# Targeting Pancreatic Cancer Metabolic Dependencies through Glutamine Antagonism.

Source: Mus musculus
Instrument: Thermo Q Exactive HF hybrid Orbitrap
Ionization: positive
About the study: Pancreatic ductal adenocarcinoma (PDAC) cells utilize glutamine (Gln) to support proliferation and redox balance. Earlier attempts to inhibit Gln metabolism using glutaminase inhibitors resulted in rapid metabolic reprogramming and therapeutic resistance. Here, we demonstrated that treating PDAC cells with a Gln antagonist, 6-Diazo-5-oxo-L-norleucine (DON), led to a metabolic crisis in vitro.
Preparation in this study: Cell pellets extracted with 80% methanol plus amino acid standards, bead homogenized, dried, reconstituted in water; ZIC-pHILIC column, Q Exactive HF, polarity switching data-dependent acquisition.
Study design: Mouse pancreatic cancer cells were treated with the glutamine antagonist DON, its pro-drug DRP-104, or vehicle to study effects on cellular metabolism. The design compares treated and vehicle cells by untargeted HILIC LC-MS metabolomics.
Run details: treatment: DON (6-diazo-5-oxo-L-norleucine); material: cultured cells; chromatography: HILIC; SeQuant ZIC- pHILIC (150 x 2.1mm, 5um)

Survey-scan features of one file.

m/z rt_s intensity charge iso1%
79.042 264 3.6e5 - -
121.891 264 3.1e5 - -
121.869 264 3.1e5 - -
123.032 264 3.0e5 - -
96.045 266 3.9e5 - -
78.022 266 2.9e5 - -
123.055 267 2.9e8 1 8
80.050 267 1.4e6 1 7
119.060 267 9.4e5 1 5
78.022 267 3.0e5 - -
78.000 267 2.6e5 - -
121.870 267 2.6e5 - -
121.892 268 3.8e5 - -
121.914 268 3.0e5 - -
77.999 270 2.9e5 - -
121.893 271 3.0e5 - -
121.893 274 2.6e5 - -
109.076 275 4.0e5 - -
167.092 277 3.3e6 1 5
813.682 279 6.0e5 - -
250.093 284 3.6e5 1 10
211.098 291 1.8e6 - -
176.037 294 2.0e6 1 5
180.044 294 1.4e6 - -
168.069 298 7.8e5 - -
170.081 312 4.3e6 1 6
152.070 314 7.4e5 1 6
121.040 317 7.1e5 - -
139.050 317 4.1e5 - -
271.074 321 7.1e5 - -
150.055 323 8.4e5 1 6
168.065 324 8.0e5 1 6
123.055 341 2.3e6 1 3
268.103 351 8.1e6 1 9
138.034 362 8.8e5 - -
88.022 365 5.7e5 - -
134.027 366 1.4e6 1 3
150.112 366 3.8e5 - -
91.026 366 3.4e5 - -
136.062 371 1.5e7 1 5
220.118 371 4.7e6 1 7
92.037 373 4.3e5 1 6
213.098 374 3.8e6 - -
123.055 378 1.2e6 - -
223.949 378 8.4e5 1 4
149.023 378 3.2e5 - -
154.061 379 2.2e6 1 4
114.066 386 1.2e6 - -
218.138 386 6.3e5 1 10
113.035 403 2.2e6 1 2
234.077 404 5.0e6 1 5
171.113 404 2.5e6 - -
120.081 408 2.7e7 1 9
213.098 408 5.3e6 - -
103.055 408 2.2e6 1 6
175.110 408 1.7e6 - -
111.081 408 1.5e6 - -
118.065 408 8.8e5 1 6
115.087 408 5.0e5 - -
124.085 408 3.1e5 - -
149.060 408 2.6e5 1 14
166.086 410 3.3e7 1 9
176.113 410 2.5e7 - -
129.105 410 1.8e7 - -
128.101 411 9.8e5 - -
137.016 411 3.2e5 - -
302.124 414 8.5e5 1 14
312.151 414 6.7e5 - -
121.891 417 2.6e5 - -
114.055 418 4.3e5 - -
137.046 419 1.6e8 1 6
159.027 419 5.1e6 1 3
138.043 419 2.4e6 1 4
175.001 419 3.6e5 - -
119.035 419 3.5e5 - -
295.065 421 4.0e5 1 17
137.074 422 5.4e5 1 7
110.035 422 3.5e5 - -
137.017 424 3.8e5 - -
188.128 432 3.6e5 - -
168.069 437 5.3e5 - -
139.098 439 2.9e6 1 4
250.050 442 6.1e5 - -
87.100 442 5.4e5 - -
445.163 442 3.8e5 1 16
133.105 444 1.8e6 1 2
138.116 444 4.4e5 - -
209.092 444 4.2e5 1 13
112.087 444 3.1e5 - -
168.069 445 4.1e5 - -
204.123 451 2.7e6 1 5
95.061 454 1.1e6 - -
502.156 454 3.9e5 - -
291.069 455 4.8e6 1 6
307.043 455 1.1e6 1 9
168.069 455 5.3e5 - -
213.095 455 3.2e5 - -
156.077 458 4.1e5 - -
559.149 460 1.4e6 - -
137.017 460 4.6e5 - -
138.043 462 1.5e6 1 5
137.046 463 1.2e8 - -
269.087 463 1.2e7 1 8
130.050 463 1.0e7 1 4
84.045 463 1.6e6 1 4
537.167 463 6.3e5 1 23
110.035 463 3.8e5 - -
137.075 466 4.8e5 1 6
137.016 466 4.7e5 1 6
560.152 466 2.8e5 - -
132.102 468 3.0e7 1 7
139.119 468 1.9e7 1 0
86.097 468 1.8e7 1 6
92.111 468 1.1e7 - -
91.107 468 2.9e5 - -
118.086 470 1.9e6 1 3
138.115 470 4.6e5 - -
213.098 483 5.8e6 - -
150.058 486 1.6e7 1 5
104.053 486 1.7e6 1 3
88.076 486 4.6e5 1 4
107.066 486 3.0e5 - -
156.072 487 2.6e7 - -
138.049 487 9.6e6 - -
133.032 487 6.4e6 1 3
109.064 487 2.7e6 - -
155.069 487 1.0e6 - -
188.070 489 4.6e6 1 8
205.097 489 2.8e6 1 9
158.068 489 1.0e6 - -
140.044 490 2.9e5 - -
138.055 494 2.6e6 1 5
123.055 494 2.8e5 - -
212.038 494 2.6e5 - -
139.050 499 3.1e6 1 4
261.144 500 6.4e5 1 8
112.051 507 2.8e6 1 3
244.092 507 6.0e5 1 7
266.074 508 2.7e5 1 10
157.061 509 1.4e6 1 4
250.051 511 1.5e6 - -
234.077 512 8.1e6 1 6
144.065 512 2.2e6 1 3
445.164 512 9.1e5 1 12
98.060 513 1.3e6 - -
104.071 513 5.8e5 - -
116.071 513 3.2e5 - -
187.108 520 9.1e5 1 6
213.098 522 5.0e6 - -
174.038 522 2.6e6 1 3
190.012 522 2.7e5 - -
152.057 525 1.3e7 1 5
217.082 531 3.7e5 1 9
212.095 533 7.6e7 1 7
257.074 533 9.0e6 1 6
103.051 533 2.2e6 1 2
273.048 533 1.6e6 1 5
235.092 533 1.1e6 1 6
468.161 533 9.4e5 1 15
352.170 534 9.4e5 1 11
358.184 534 3.4e5 1 7
166.072 534 2.9e5 - -
212.040 536 2.8e5 - -
118.086 540 2.4e7 1 5
124.100 540 1.2e7 - -
72.081 540 1.1e7 1 4
77.092 540 5.8e6 - -
123.097 540 2.7e5 - -
310.175 542 5.4e5 1 16
284.098 544 3.0e6 1 7
306.080 548 1.9e6 1 8
116.093 548 7.8e5 - -
116.048 549 1.0e6 1 8
327.157 549 6.4e5 - -
198.089 549 6.1e5 - -
322.054 549 4.0e5 - -
121.868 549 2.6e5 - -
116.094 551 1.1e6 - -
116.048 552 1.2e6 1 7
121.890 552 3.6e5 - -
78.020 552 3.0e5 - -
121.081 553 1.3e6 - -
116.071 554 3.0e8 1 7
122.084 554 6.3e7 1 0
70.066 554 2.7e7 1 5
75.076 554 4.8e6 - -
117.068 554 8.2e5 - -
121.866 554 3.0e5 - -
78.021 554 2.8e5 - -
121.087 554 2.7e5 - -
116.094 557 1.2e6 1 8
130.185 557 5.0e5 - -
116.116 557 3.8e5 - -
115.775 557 2.8e5 - -
116.048 558 1.3e6 - -
130.132 558 7.0e5 - -
116.026 558 2.9e5 - -
121.911 558 2.8e5 - -
77.998 558 2.7e5 - -
78.020 558 2.7e5 - -
